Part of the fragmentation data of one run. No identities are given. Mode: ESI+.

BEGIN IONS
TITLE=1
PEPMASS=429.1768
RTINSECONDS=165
98.9768 25
133.0549 37
217.0848 29
233.1251 40
234.1079 28
249.1227 37
251.1019 54
251.1280 100
252.1246 49
261.1095 32
END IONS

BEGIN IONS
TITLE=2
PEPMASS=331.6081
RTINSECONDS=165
149.0616 100
150.0668 13
167.0717 22
178.9868 11
187.0758 14
193.0724 11
209.0836 15
220.1063 12
249.1124 26
315.1257 13
END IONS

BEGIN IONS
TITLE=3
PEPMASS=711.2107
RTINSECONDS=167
337.1169 8
365.0964 14
365.1289 32
366.1171 11
367.1204 12
369.1642 13
369.1904 8
453.1173 9
549.1428 44
711.2003 100
END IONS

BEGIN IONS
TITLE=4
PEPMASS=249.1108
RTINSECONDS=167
99.0388 59
121.0674 71
159.0691 91
167.0651 100
170.0831 80
179.0355 59
187.1131 90
191.0660 96
195.0984 81
218.0902 54
END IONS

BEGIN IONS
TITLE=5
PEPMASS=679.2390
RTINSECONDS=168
337.0343 4
337.1056 63
338.0974 8
339.1520 5
365.0536 5
365.1325 100
366.0888 6
366.1412 24
367.1309 7
369.1212 4
END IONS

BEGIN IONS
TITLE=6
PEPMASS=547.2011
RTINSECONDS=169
187.0787 7
233.0734 16
249.1052 7
267.1566 10
279.1472 9
307.1457 10
321.1052 7
337.1011 100
338.1074 17
545.1943 27
END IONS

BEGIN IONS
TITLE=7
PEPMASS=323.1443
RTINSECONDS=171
85.0317 15
123.0439 16
166.0500 19
175.0718 15
176.0360 15
177.0530 14
199.1685 19
287.1617 15
321.0432 16
323.1434 100
END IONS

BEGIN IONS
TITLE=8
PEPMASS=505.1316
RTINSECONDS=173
99.0848 11
177.1746 14
209.1456 10
213.1794 8
214.1051 10
267.1474 12
279.0772 8
311.0620 9
365.0911 10
505.1246 100
END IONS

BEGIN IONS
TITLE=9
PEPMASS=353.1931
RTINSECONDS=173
113.0557 23
162.0836 23
205.1276 29
253.0768 41
261.0435 27
279.1276 26
291.1492 26
295.1304 24
351.1457 51
351.1796 100
END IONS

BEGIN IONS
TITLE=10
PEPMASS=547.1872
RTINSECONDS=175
138.0630 12
163.0689 13
267.1563 22
281.0653 13
285.1355 15
307.1516 20
337.1006 100
338.0897 32
339.1028 20
545.2532 14
END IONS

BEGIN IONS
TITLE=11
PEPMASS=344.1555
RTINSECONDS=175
99.0461 5
105.0332 16
163.0750 100
164.0820 14
181.0475 27
182.0380 7
185.1179 16
209.1307 5
307.1471 6
325.0995 10
END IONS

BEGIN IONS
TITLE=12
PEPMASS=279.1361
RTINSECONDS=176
97.0342 65
107.0441 52
109.0434 57
118.0874 63
131.0229 50
173.1017 80
211.0815 68
237.0334 59
237.0943 100
262.1434 53
END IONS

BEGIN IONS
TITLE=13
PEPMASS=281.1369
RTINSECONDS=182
123.1222 53
153.1203 44
159.0805 40
169.1322 27
189.1150 52
209.0811 34
218.1355 32
264.0788 32
265.1419 49
281.1409 100
END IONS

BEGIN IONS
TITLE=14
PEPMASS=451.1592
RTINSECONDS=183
97.0321 8
154.0131 9
211.0777 11
215.0562 9
233.0689 11
267.1404 10
291.1183 10
307.1280 11
307.1479 16
451.1558 100
END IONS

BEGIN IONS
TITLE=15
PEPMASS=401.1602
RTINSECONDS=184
163.0363 27
167.0677 79
205.0876 45
217.0810 100
218.0990 27
231.0968 26
247.1008 30
330.1101 39
331.1128 56
383.1387 63
END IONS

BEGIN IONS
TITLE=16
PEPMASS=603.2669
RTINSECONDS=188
227.0555 14
245.0703 22
263.0761 23
337.1056 7
365.1391 13
395.1976 9
415.0886 13
415.1634 100
416.1700 17
433.1721 8
END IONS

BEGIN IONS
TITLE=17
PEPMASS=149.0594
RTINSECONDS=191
105.0313 25
149.0602 100
END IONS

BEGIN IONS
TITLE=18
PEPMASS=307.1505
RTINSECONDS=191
121.1045 4
137.0618 5
195.0941 4
209.1565 4
267.9960 4
289.1162 4
291.0741 4
291.1157 6
305.1268 8
307.1498 100
END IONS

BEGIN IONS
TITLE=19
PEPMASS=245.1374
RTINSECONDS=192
121.1015 18
173.0951 20
181.1185 17
181.1385 15
185.1201 20
209.1135 16
210.1232 15
227.1106 29
229.1420 24
245.1353 100
END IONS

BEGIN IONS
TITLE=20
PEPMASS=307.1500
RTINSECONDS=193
105.0002 6
105.0343 6
165.0911 6
185.0970 10
227.1295 6
283.0222 6
291.1863 6
302.0635 7
305.1436 8
307.1525 100
END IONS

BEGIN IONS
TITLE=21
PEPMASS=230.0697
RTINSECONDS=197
105.0345 100
106.0377 14
149.0608 23
150.0622 34
160.9897 14
163.0245 19
197.0082 43
212.1050 14
215.0237 75
230.0682 29
END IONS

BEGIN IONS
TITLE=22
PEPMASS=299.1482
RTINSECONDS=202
101.0674 20
139.1052 19
169.1288 28
223.1271 19
247.0957 19
257.2435 20
279.1436 31
281.1389 22
297.1391 36
299.1441 100
END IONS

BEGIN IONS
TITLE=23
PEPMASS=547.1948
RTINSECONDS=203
233.0758 14
233.1156 6
237.1191 2
263.1298 2
335.1279 4
335.1866 9
337.1027 100
338.1029 28
338.1642 2
339.0898 2
END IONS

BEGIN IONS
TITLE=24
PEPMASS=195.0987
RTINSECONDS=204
105.0322 7
133.0534 6
164.9605 8
167.0330 6
177.1261 5
178.1309 5
187.0507 7
188.9739 7
192.9817 8
195.0963 100
END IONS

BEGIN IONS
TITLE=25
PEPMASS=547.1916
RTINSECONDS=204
181.0436 3
233.0770 13
234.0658 2
234.0868 4
305.1414 4
335.1936 4
337.0088 3
337.1034 100
338.1076 19
339.1124 3
END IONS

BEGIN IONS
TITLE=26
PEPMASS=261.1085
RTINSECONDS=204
179.0818 8
193.0776 8
207.1378 6
225.1361 8
226.1104 6
232.0853 6
239.0432 6
245.0859 9
245.1569 6
261.1066 100
END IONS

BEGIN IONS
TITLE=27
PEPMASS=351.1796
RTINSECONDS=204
231.1620 5
235.0966 35
236.0970 6
283.0901 4
293.1325 11
333.1486 7
333.1978 10
349.1697 22
349.2005 10
351.1844 100
END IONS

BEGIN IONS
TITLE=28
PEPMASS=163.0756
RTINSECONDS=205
105.0157 33
105.0310 58
107.0609 11
163.0784 100
END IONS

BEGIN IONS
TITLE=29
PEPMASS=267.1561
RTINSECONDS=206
99.0347 6
105.0356 6
127.1029 5
175.1556 6
197.0811 6
207.1382 5
221.1270 6
249.1164 17
265.1447 7
267.1523 100
END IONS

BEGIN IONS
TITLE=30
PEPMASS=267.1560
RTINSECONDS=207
108.0422 5
151.0789 4
155.1006 4
165.0062 5
226.0744 5
237.0949 4
245.0616 5
249.0788 5
265.1395 10
267.1555 100
END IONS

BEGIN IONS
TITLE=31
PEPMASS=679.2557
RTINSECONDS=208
335.1905 7
337.1042 53
338.1064 12
351.1847 7
363.2150 7
365.0614 8
365.1342 100
366.1390 26
367.1715 7
367.2054 7
END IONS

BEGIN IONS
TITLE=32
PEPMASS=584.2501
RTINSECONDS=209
245.1075 28
250.0762 49
265.1366 36
267.1578 68
268.0811 100
283.0848 29
286.1003 33
337.1119 65
377.2027 35
581.3309 44
END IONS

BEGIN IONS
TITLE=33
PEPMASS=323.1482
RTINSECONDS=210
107.0813 8
125.0555 10
125.0983 8
161.0305 9
168.0714 8
289.1283 10
307.1966 9
307.2299 10
321.1566 17
323.1501 100
END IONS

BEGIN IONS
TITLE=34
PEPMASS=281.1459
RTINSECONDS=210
109.0660 83
161.0893 50
162.1038 53
166.0638 100
187.1089 54
190.0519 52
207.0707 72
247.2315 95
262.1509 62
265.1460 51
END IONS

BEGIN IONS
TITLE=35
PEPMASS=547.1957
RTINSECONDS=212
233.0756 27
234.0617 7
235.0874 4
250.1203 5
305.1277 4
337.0365 5
337.1036 100
338.1044 12
339.1128 6
545.2141 4
END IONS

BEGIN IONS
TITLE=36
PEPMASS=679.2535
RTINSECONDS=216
335.1899 6
337.1053 52
337.2072 4
338.1133 17
349.1801 4
363.1771 5
365.1328 100
365.1889 7
366.1400 20
367.2038 6
END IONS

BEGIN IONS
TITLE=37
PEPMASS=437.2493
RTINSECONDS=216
127.0780 10
233.0710 10
250.1343 14
267.1563 15
275.0598 10
309.1783 10
337.1790 10
435.1709 15
435.2463 79
437.2554 100
END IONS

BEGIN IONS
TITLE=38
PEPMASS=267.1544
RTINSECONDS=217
101.0568 7
123.0762 6
161.0963 6
183.0826 6
183.1039 6
209.1167 12
231.1043 9
245.0441 6
249.1496 13
267.1559 100
END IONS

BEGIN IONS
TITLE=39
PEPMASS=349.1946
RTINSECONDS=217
109.0685 3
124.1293 4
135.0694 4
159.1045 4
184.0775 4
211.0914 5
301.1476 3
347.1322 4
347.1790 12
349.1947 100
END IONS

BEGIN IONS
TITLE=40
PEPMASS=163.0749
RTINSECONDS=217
104.9765 5
105.0316 21
127.1021 7
163.0728 100
END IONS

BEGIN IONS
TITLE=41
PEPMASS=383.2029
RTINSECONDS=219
99.0328 17
133.1014 17
163.0785 19
167.0610 18
233.0734 15
253.1376 16
303.1974 17
381.1343 21
381.1878 73
383.2080 100
END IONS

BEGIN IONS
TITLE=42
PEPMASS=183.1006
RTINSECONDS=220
90.9525 9
95.0855 9
96.0927 11
121.1062 9
123.0405 12
123.1214 15
155.0654 10
160.9922 10
178.9638 11
183.0978 100
END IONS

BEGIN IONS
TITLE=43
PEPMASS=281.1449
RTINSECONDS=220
139.1487 29
211.0756 72
212.0766 26
221.0985 33
229.1201 37
247.2340 30
263.1253 26
263.2332 40
265.2546 36
281.1441 100
END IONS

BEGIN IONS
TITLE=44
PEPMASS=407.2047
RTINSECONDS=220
185.0506 8
249.1069 10
251.1052 10
251.1329 16
279.2042 8
285.0608 9
293.1441 11
405.1846 18
405.2292 11
407.2038 100
END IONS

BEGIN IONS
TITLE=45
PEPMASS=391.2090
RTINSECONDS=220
167.0102 11
233.0853 12
251.1170 7
356.2201 7
373.1988 11
375.1863 8
389.1560 13
389.2178 7
389.2554 7
391.2104 100
END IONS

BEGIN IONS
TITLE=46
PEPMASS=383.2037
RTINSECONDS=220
107.0658 20
123.0414 57
123.0783 21
125.0999 28
183.1008 34
190.0652 20
238.1280 28
381.1500 27
381.1996 37
383.2088 100
END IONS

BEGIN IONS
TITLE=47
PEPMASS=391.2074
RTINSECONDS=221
149.0619 7
205.0807 8
208.0561 7
233.0701 9
251.1290 10
373.2065 15
374.1772 9
389.2047 10
389.2497 31
391.2089 100
END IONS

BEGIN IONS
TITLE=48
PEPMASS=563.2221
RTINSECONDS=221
125.0851 3
249.1098 16
250.1141 6
335.1772 3
337.1029 100
338.0977 18
339.1074 3
365.1452 3
561.2456 3
561.3337 3
END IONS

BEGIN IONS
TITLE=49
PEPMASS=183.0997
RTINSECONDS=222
95.0469 13
95.0789 13
123.0415 16
125.0515 16
137.0859 20
139.1194 12
159.9639 19
164.1622 12
179.9766 12
183.0970 100
END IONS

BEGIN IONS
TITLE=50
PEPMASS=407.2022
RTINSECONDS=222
170.1149 11
233.0766 11
249.0995 16
251.1163 17
329.1496 18
339.2177 21
405.1636 19
405.2041 19
405.2358 21
407.2066 100
END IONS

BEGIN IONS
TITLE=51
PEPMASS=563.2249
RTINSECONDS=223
177.0952 8
249.1133 17
249.1485 6
335.1916 8
337.0537 7
337.1015 100
338.1131 13
351.1590 7
366.1414 7
507.3692 7
END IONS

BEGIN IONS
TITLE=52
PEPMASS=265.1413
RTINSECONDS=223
98.9739 58
111.0408 48
145.0985 100
160.1198 48
179.0700 85
190.0521 64
191.1693 45
209.1239 63
247.1028 64
249.1436 46
END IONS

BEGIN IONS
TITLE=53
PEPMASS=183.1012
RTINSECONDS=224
97.0611 14
97.9709 14
124.1022 16
147.0790 18
155.1097 17
159.9725 13
165.1223 15
167.1063 30
170.0479 17
183.0981 100
END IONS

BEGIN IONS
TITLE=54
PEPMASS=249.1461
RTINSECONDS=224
99.0624 7
115.8613 6
123.0446 9
149.1964 7
155.1060 7
193.0368 6
213.1208 6
230.0981 7
245.1023 6
249.1428 100
END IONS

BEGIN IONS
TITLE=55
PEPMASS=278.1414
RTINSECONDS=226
105.0312 100
109.0983 67
161.1040 99
166.0960 89
194.1636 67
233.1252 60
237.1098 61
237.9720 63
272.1346 67
278.1423 94
END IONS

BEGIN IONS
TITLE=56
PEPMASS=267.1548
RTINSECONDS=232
107.0890 7
108.0529 7
133.0808 10
161.1012 8
204.0810 6
222.1576 9
249.0802 7
251.2048 9
265.2515 6
267.1545 100
END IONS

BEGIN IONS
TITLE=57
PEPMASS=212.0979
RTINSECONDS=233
105.0337 22
109.0900 12
135.1193 24
149.0613 100
150.0643 28
175.1135 26
175.1480 49
176.1155 12
193.1612 30
195.1655 12
END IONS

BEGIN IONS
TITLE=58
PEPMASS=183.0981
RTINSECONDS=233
97.0668 18
109.1492 6
113.9608 16
123.0755 14
159.9211 4
159.9586 15
159.9767 10
183.0977 100
END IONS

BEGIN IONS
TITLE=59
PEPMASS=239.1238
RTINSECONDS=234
95.0700 29
95.0881 19
97.1034 23
105.0344 34
127.0171 30
159.1183 27
163.0760 100
187.0016 22
203.1520 40
223.1655 28
END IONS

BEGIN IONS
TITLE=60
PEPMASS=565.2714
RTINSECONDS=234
249.1412 18
251.1263 24
251.1595 31
336.1693 13
337.0559 24
337.1050 100
338.0727 14
338.1057 29
339.1062 22
354.1505 16
END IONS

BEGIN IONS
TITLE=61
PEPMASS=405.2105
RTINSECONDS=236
160.1119 58
227.1261 74
233.0794 100
243.1132 56
249.1021 69
269.1447 70
385.2048 44
385.2325 40
386.2357 68
403.2080 66
END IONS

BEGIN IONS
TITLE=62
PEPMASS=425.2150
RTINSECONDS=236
99.0440 22
163.1215 11
179.0998 12
180.9919 14
183.0941 12
423.1212 15
423.1721 18
423.2028 32
423.2386 45
425.2129 100
END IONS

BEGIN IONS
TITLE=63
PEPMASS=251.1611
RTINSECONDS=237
126.0463 6
131.0809 9
193.1194 6
197.1362 14
209.1312 4
232.1336 5
233.1331 9
233.2111 5
246.1174 4
251.1590 100
END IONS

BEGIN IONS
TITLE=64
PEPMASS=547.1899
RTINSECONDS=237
131.0374 5
196.9879 6
251.1329 9
261.1140 13
267.1396 7
308.1538 8
337.0406 8
337.1028 100
338.1184 15
339.1037 7
END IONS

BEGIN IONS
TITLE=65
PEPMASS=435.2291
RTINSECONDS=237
155.1032 11
213.0975 11
233.0665 13
261.1021 23
301.0360 13
416.2051 17
433.2012 18
433.2311 19
433.2546 34
435.2253 100
END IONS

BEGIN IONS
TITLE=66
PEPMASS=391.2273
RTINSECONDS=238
113.1302 40
147.0484 44
150.1036 35
167.0983 55
209.1113 32
222.0921 34
252.0620 36
277.1320 36
309.1478 38
389.1960 100
END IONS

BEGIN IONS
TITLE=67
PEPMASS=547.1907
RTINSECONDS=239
111.0840 4
233.0803 15
261.1093 6
265.1386 4
335.1827 8
337.1035 100
337.1937 3
338.0982 13
339.1121 5
545.2811 3
END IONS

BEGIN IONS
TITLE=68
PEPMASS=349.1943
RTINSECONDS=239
101.0158 8
139.1088 10
182.0571 9
191.0920 9
195.0635 13
203.1464 8
294.3191 8
319.1999 9
347.1758 22
349.1908 100
END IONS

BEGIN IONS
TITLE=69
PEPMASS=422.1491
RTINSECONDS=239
213.0926 25
225.1099 15
230.1297 15
251.1334 24
252.0898 16
269.1762 17
333.0798 26
367.2093 19
420.2412 40
422.1525 100
END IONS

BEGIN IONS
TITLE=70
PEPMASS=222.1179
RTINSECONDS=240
105.0312 77
121.0959 100
179.0744 65
179.0881 79
203.0542 68
205.1183 46
209.0046 90
215.0285 67
END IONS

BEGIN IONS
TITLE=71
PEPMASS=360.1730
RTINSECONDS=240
95.0493 12
132.0586 12
139.8991 11
145.1022 11
162.9678 11
163.0724 100
171.1164 12
190.0625 13
191.1387 13
343.1890 21
END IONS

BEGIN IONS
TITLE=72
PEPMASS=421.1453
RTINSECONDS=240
224.1273 7
225.0414 7
237.1013 7
261.1151 10
265.1232 7
291.0826 7
367.2506 7
419.1816 19
419.2411 40
421.1463 100
END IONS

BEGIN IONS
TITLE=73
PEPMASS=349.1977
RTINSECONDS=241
97.0626 10
157.1031 9
172.1245 11
183.0956 9
205.1216 12
258.0960 11
293.1892 16
338.0855 9
347.1767 20
349.1990 100
END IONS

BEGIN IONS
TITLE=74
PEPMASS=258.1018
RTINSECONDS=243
105.0322 91
112.9916 20
163.0758 100
164.0751 24
173.0419 17
197.0099 52
209.0609 17
215.0254 65
240.1373 20
247.0822 19
END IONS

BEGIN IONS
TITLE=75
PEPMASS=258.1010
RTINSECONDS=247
105.0360 63
117.0878 46
118.1013 38
160.9842 33
163.0733 61
164.0768 96
197.0126 65
215.0206 100
240.1289 48
258.0986 97
END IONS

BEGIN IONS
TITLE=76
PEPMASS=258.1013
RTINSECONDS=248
160.9931 45
163.0701 100
164.0775 83
165.0699 42
196.9985 74
215.0202 41
239.0593 34
239.1315 40
240.1145 37
240.1357 31
END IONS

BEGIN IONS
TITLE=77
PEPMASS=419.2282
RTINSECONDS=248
189.1122 31
213.1092 24
227.0984 22
227.1294 68
231.1206 33
245.1282 43
261.1125 33
383.2136 26
401.2169 100
402.2365 26
END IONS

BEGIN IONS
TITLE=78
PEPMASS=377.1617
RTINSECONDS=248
83.0796 34
123.0382 34
125.0953 32
171.1114 39
175.1391 30
245.1011 40
357.2123 36
375.1545 49
375.1861 46
375.2166 100
END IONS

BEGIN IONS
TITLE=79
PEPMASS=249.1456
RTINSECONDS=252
91.0561 5
191.0787 6
201.0283 5
209.1175 4
214.1166 4
233.0648 4
233.1042 7
237.0607 4
247.0972 5
249.1432 100
END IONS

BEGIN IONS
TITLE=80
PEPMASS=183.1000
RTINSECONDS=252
94.0737 16
97.9691 13
117.9441 10
123.0782 9
141.0883 10
165.1005 9
167.1472 16
170.0459 10
177.9839 22
183.1004 100
END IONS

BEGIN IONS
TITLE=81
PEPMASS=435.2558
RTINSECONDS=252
249.1096 65
261.1096 40
277.0089 31
291.1636 40
295.2144 32
301.1690 33
417.2228 32
433.1795 52
433.2134 54
433.2587 100
END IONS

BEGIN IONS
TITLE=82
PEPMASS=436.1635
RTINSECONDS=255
107.0878 10
175.1120 10
181.0450 8
252.1216 8
293.1365 10
317.1152 8
319.1588 13
377.1458 22
434.2412 13
436.1618 100
END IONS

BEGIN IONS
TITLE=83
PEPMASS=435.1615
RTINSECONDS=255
171.1017 4
227.1240 4
235.1338 11
245.1033 4
245.1389 8
317.1376 4
377.1427 5
433.2213 12
433.2516 17
435.1597 100
END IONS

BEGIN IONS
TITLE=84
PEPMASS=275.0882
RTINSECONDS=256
95.0848 25
113.0939 24
141.0911 100
159.1035 33
161.0936 18
212.0276 17
229.0842 18
230.1188 19
232.1464 20
240.9953 26
END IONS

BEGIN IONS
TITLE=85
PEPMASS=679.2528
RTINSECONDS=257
121.1061 3
243.0988 4
337.1026 50
338.1047 12
362.1647 4
363.1884 5
365.1325 100
366.1417 23
367.1508 8
367.2136 5
END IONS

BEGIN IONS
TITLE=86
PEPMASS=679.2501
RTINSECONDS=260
301.1150 4
337.0998 65
338.1010 6
363.1731 6
365.0184 4
365.0634 6
365.1344 100
365.1872 5
366.1431 27
471.1748 5
END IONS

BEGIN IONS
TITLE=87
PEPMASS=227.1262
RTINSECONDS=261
107.0841 13
109.1028 16
123.0802 15
125.0942 14
128.1037 12
189.1061 21
191.1461 13
203.0850 11
208.1080 11
227.1240 100
END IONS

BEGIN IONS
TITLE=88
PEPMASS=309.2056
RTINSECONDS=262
105.0305 35
123.1246 41
193.1187 32
291.1813 71
291.2036 48
292.1382 36
293.2066 100
307.1834 39
307.2671 32
309.2011 65
END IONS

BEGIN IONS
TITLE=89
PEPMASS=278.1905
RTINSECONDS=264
85.0638 21
87.0463 17
105.0679 15
136.0539 17
191.0561 13
221.1387 15
233.1094 16
260.2108 14
261.0699 16
278.1866 100
END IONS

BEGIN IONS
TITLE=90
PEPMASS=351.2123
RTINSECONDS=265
133.0729 3
191.0689 3
199.0757 3
251.1559 3
261.0124 3
274.9963 3
291.1570 3
315.2039 3
349.1925 16
351.2104 100
END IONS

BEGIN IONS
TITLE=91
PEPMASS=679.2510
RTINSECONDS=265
337.1056 48
338.1091 4
349.1939 5
351.1804 5
351.2124 10
352.2143 5
353.2318 4
365.1359 100
366.0839 5
366.1346 11
END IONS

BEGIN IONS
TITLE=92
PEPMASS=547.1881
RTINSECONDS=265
126.0156 4
227.1229 6
233.0766 11
234.0878 6
307.1442 5
337.1043 100
338.1054 20
339.1144 4
471.2473 3
545.2752 4
END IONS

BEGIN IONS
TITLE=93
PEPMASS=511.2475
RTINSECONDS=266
261.1144 8
273.1121 8
351.1784 7
351.2180 11
352.2183 13
391.0941 10
447.2855 8
491.3010 9
509.2724 13
511.2515 100
END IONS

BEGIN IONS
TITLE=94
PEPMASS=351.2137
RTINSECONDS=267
149.0174 2
158.1866 2
169.1133 3
179.1360 2
198.1551 2
233.1172 2
308.7207 3
333.1426 2
349.2041 8
351.2106 100
END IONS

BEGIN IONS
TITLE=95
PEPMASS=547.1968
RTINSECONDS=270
94.0745 6
275.1206 6
335.1814 11
335.2172 7
337.0186 5
337.1027 100
338.1097 17
358.1339 6
529.2777 7
545.2980 10
END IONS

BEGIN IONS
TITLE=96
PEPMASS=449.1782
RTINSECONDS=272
107.0820 28
109.0901 22
245.1455 19
259.1491 27
293.1267 20
429.2422 20
447.1787 29
447.2205 22
447.2723 43
449.1786 100
END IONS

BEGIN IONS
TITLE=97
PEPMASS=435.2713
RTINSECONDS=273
121.1050 5
127.0754 4
233.0815 11
261.1269 4
365.1620 4
377.1317 4
415.1051 5
415.2282 5
433.2387 32
435.2675 100
END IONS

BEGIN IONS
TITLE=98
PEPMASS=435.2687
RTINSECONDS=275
171.1072 6
184.0921 6
233.0621 8
248.9937 7
398.2216 6
399.2364 9
415.2351 7
433.2234 26
433.2503 28
435.2697 100
END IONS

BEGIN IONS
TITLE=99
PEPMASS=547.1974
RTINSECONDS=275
217.1510 6
233.0482 9
233.0758 22
234.0779 6
311.1704 5
335.1812 9
337.0204 6
337.1017 100
338.0973 18
545.3240 12
END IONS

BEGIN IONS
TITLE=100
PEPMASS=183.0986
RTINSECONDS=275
97.9562 11
112.9597 10
121.1023 12
123.0270 9
159.9716 11
164.1497 12
165.0936 9
167.0338 10
183.1022 100
END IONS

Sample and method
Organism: Homo sapiens
MS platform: maXis
Treatment: decomposition of donor body outdoors
Extract: 80% methanol
Method: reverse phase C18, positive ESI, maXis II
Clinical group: deceased
Material: skin swab
Data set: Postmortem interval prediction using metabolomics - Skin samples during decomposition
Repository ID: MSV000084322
